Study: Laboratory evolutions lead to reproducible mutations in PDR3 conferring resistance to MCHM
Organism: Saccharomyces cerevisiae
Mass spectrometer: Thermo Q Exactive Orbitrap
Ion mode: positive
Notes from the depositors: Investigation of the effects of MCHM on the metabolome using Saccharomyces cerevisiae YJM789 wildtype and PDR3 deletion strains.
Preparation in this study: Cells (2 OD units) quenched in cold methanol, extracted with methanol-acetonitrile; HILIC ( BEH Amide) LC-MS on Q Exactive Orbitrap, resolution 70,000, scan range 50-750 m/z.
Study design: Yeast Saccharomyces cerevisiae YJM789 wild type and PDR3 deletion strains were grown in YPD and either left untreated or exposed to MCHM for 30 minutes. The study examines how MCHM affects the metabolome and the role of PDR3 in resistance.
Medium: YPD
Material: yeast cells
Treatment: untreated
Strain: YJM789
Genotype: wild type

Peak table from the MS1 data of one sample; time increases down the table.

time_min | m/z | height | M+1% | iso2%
2.48 | 223.653 | 3.0e5 | - | -
2.48 | 414.271 | 2.9e5 | - | -
2.48 | 138.066 | 2.7e5 | - | -
2.50 | 129.114 | 2.5e6 | - | -
2.50 | 131.104 | 2.2e6 | - | -
2.50 | 86.076 | 2.1e6 | - | -
2.50 | 523.343 | 1.8e6 | - | -
2.50 | 230.621 | 1.8e6 | - | -
2.50 | 109.076 | 1.5e6 | - | -
2.50 | 106.087 | 1.4e6 | - | -
2.50 | 166.121 | 1.3e6 | - | -
2.50 | 59.049 | 1.3e6 | - | -
2.50 | 88.562 | 1.2e6 | - | -
2.50 | 60.056 | 1.2e6 | - | -
2.50 | 447.198 | 1.0e6 | - | -
2.50 | 65.560 | 9.9e5 | - | -
2.50 | 87.080 | 7.3e5 | - | -
2.50 | 157.109 | 7.3e5 | - | -
2.50 | 178.059 | 6.8e5 | - | -
2.50 | 176.563 | 6.4e5 | - | -
2.50 | 86.073 | 6.2e5 | - | -
2.50 | 136.056 | 4.1e5 | - | -
2.50 | 199.606 | 3.9e5 | - | -
2.50 | 235.170 | 3.7e5 | - | -
2.50 | 427.095 | 3.7e5 | - | -
2.50 | 621.307 | 3.1e5 | - | -
2.51 | 129.102 | 2.2e6 | - | -
2.51 | 168.077 | 1.9e6 | - | -
2.51 | 197.101 | 1.6e6 | - | -
2.51 | 89.507 | 1.1e6 | - | -
2.51 | 263.635 | 1.0e6 | - | -
2.51 | 73.064 | 9.0e5 | - | -
2.51 | 97.069 | 8.8e5 | - | -
2.51 | 229.653 | 6.6e5 | - | -
2.51 | 292.198 | 3.1e5 | - | -
2.51 | 55.055 | 2.9e5 | - | -
2.52 | 214.051 | 1.6e6 | - | -
2.52 | 205.073 | 8.8e5 | - | -
2.52 | 147.105 | 8.7e5 | - | -
2.52 | 444.220 | 4.7e5 | - | -
2.52 | 417.245 | 3.8e5 | - | -
2.52 | 327.190 | 3.5e5 | - | -
2.52 | 114.103 | 2.3e5 | - | -
2.54 | 307.084 | 2.5e6 | 29 | -
2.54 | 450.251 | 2.1e6 | 50 | -
2.54 | 257.161 | 2.0e6 | 22 | -
2.54 | 128.077 | 1.8e6 | - | -
2.54 | 114.595 | 1.6e6 | - | -
2.54 | 209.127 | 1.0e6 | - | -
2.54 | 127.069 | 8.5e5 | - | -
2.54 | 147.102 | 5.7e5 | - | -
2.54 | 179.626 | 5.7e5 | - | -
2.54 | 158.111 | 3.8e5 | - | -
2.54 | 276.655 | 3.3e5 | - | -
2.54 | 212.116 | 3.1e5 | - | -
2.54 | 547.400 | 2.9e5 | - | -
2.55 | 314.675 | 1.4e6 | 37 | -
2.55 | 317.219 | 1.3e6 | - | -
2.55 | 408.199 | 1.1e6 | - | -
2.55 | 192.106 | 7.4e5 | - | -
2.55 | 236.642 | 6.4e5 | - | -
2.55 | 447.228 | 6.2e5 | - | -
2.55 | 611.302 | 6.2e5 | - | -
2.55 | 195.129 | 6.0e5 | - | -
2.55 | 171.574 | 4.9e5 | - | -
2.55 | 115.586 | 4.5e5 | - | -
2.55 | 103.579 | 3.3e5 | - | -
2.55 | 171.077 | 3.0e5 | - | -
2.55 | 513.314 | 2.8e5 | - | -
2.55 | 391.284 | 2.8e5 | - | -
2.55 | 75.063 | 2.3e5 | - | -
2.55 | 308.081 | 1.9e5 | - | -
2.55 | 252.163 | 1.9e5 | - | -
2.56 | 67.055 | 2.4e6 | - | -
2.56 | 100.592 | 1.7e6 | - | -
2.56 | 56.050 | 1.7e6 | - | -
2.56 | 72.073 | 1.6e6 | - | -
2.56 | 101.108 | 1.4e6 | - | -
2.56 | 250.153 | 1.1e6 | - | -
2.56 | 223.626 | 1.1e6 | - | -
2.56 | 391.186 | 8.7e5 | - | -
2.56 | 222.645 | 8.5e5 | - | -
2.56 | 95.072 | 8.3e5 | - | -
2.56 | 137.091 | 7.6e5 | - | -
2.56 | 156.587 | 7.4e5 | - | -
2.56 | 51.560 | 5.8e5 | - | -
2.56 | 138.099 | 5.7e5 | - | -
2.56 | 361.245 | 4.5e5 | - | -
2.56 | 230.642 | 4.3e5 | - | -
2.56 | 247.038 | 4.3e5 | - | -
2.56 | 111.056 | 4.2e5 | - | -
2.56 | 131.084 | 3.9e5 | - | -
2.56 | 347.138 | 3.6e5 | - | -
2.56 | 446.243 | 3.6e5 | - | -
2.56 | 214.119 | 3.4e5 | - | -
2.56 | 180.087 | 2.5e5 | - | -
2.56 | 389.251 | 2.3e5 | - | -
2.58 | 181.126 | 1.7e6 | 23 | -
2.58 | 275.071 | 9.6e5 | - | -
2.58 | 134.094 | 7.2e5 | - | -
2.58 | 390.198 | 5.7e5 | - | -
2.58 | 361.183 | 5.3e5 | - | -
2.58 | 92.586 | 4.8e5 | - | -
2.58 | 171.113 | 4.2e5 | - | -
2.58 | 312.167 | 3.4e5 | - | -
2.58 | 170.093 | 3.3e5 | - | -
2.58 | 102.092 | 3.3e5 | - | -
2.58 | 383.720 | 2.9e5 | - | -
2.58 | 80.050 | 2.9e5 | - | -
2.58 | 82.066 | 2.7e5 | - | -
2.58 | 402.246 | 2.6e5 | - | -
2.59 | 181.095 | 2.4e6 | 13 | -
2.59 | 195.603 | 1.7e6 | 15 | -
2.59 | 338.183 | 7.2e5 | - | -
2.59 | 72.081 | 7.0e5 | - | -
2.59 | 201.627 | 6.4e5 | - | -
2.59 | 568.838 | 4.7e5 | - | -
2.59 | 261.037 | 3.2e5 | - | -
2.59 | 400.256 | 2.6e5 | - | -
2.59 | 380.337 | 1.9e5 | - | -
2.60 | 331.209 | 1.3e6 | - | -
2.60 | 121.069 | 8.5e5 | - | -
2.60 | 169.595 | 7.0e5 | - | -
2.60 | 448.204 | 6.5e5 | - | -
2.60 | 476.210 | 5.5e5 | - | -
2.60 | 241.130 | 3.9e5 | - | -
2.60 | 237.637 | 3.6e5 | - | -
2.60 | 260.172 | 2.9e5 | - | -
2.60 | 189.087 | 2.7e5 | - | -
2.60 | 418.266 | 2.6e5 | - | -
2.60 | 444.282 | 2.3e5 | - | -
2.60 | 307.133 | 2.3e5 | - | -
2.60 | 118.123 | 1.9e5 | - | -
2.60 | 182.098 | 1.9e5 | - | -
2.60 | 103.132 | 1.7e5 | - | -
2.62 | 98.985 | 2.4e6 | - | -
2.62 | 556.321 | 1.7e6 | 32 | -
2.62 | 124.096 | 1.1e6 | - | -
2.62 | 117.139 | 8.5e5 | - | -
2.62 | 133.061 | 7.2e5 | - | -
2.62 | 472.708 | 7.2e5 | 56 | -
2.62 | 200.632 | 5.0e5 | - | -
2.62 | 144.610 | 4.6e5 | - | -
2.62 | 124.087 | 4.2e5 | - | -
2.62 | 178.071 | 3.8e5 | - | -
2.62 | 136.076 | 3.3e5 | - | -
2.62 | 274.151 | 3.0e5 | - | -
2.62 | 724.882 | 2.8e5 | - | -
2.62 | 497.283 | 2.6e5 | - | -
2.62 | 357.213 | 2.3e5 | - | -
2.63 | 308.687 | 2.5e6 | 33 | -
2.63 | 202.598 | 1.9e6 | - | -
2.63 | 231.601 | 1.5e6 | - | -
2.63 | 249.145 | 1.4e6 | - | -
2.63 | 310.177 | 1.4e6 | - | -
2.63 | 528.315 | 1.2e6 | 24 | -
2.63 | 143.100 | 1.1e6 | - | -
2.63 | 416.196 | 7.7e5 | - | -
2.63 | 253.117 | 6.9e5 | - | -
2.63 | 389.240 | 6.2e5 | - | -
2.63 | 249.619 | 5.9e5 | - | -
2.63 | 123.088 | 5.7e5 | - | -
2.63 | 724.410 | 5.6e5 | - | -
2.63 | 176.105 | 5.1e5 | - | -
2.63 | 459.600 | 4.7e5 | - | -
2.63 | 404.189 | 3.5e5 | - | -
2.63 | 403.231 | 3.3e5 | - | -
2.63 | 382.686 | 2.9e5 | - | -
2.63 | 132.589 | 2.9e5 | - | -
2.63 | 600.268 | 2.3e5 | 89 | -
2.63 | 237.158 | 2.3e5 | - | -
2.63 | 162.998 | 1.5e5 | - | -
2.64 | 411.235 | 1.3e6 | 45 | -
2.64 | 155.592 | 1.3e6 | 20 | -
2.64 | 242.562 | 1.0e6 | - | -
2.64 | 343.185 | 9.1e5 | - | -
2.64 | 236.648 | 6.5e5 | - | -
2.64 | 397.220 | 5.5e5 | - | -
2.64 | 335.644 | 4.5e5 | - | -
2.64 | 472.288 | 3.4e5 | - | -
2.64 | 295.160 | 3.1e5 | - | -
2.64 | 272.161 | 2.7e5 | - | -
2.64 | 97.077 | 2.6e5 | - | -
2.64 | 256.176 | 1.7e5 | - | -
2.66 | 292.625 | 1.8e6 | - | -
2.66 | 717.890 | 1.7e6 | 81 | -
2.66 | 160.085 | 1.4e6 | 12 | -
2.66 | 301.667 | 1.4e6 | 29 | -
2.66 | 337.198 | 8.9e5 | - | -
2.66 | 250.166 | 3.5e5 | - | -
2.66 | 243.027 | 3.1e5 | - | -
2.66 | 217.105 | 2.3e5 | - | -
2.67 | 319.162 | 1.6e6 | - | -
2.67 | 438.738 | 1.3e6 | 43 | -
2.67 | 303.203 | 1.3e6 | - | -
2.67 | 243.158 | 1.0e6 | - | -
2.67 | 221.109 | 9.3e5 | - | -
2.67 | 553.765 | 8.9e5 | - | -
2.67 | 337.172 | 7.9e5 | - | -
2.67 | 223.634 | 6.9e5 | - | -
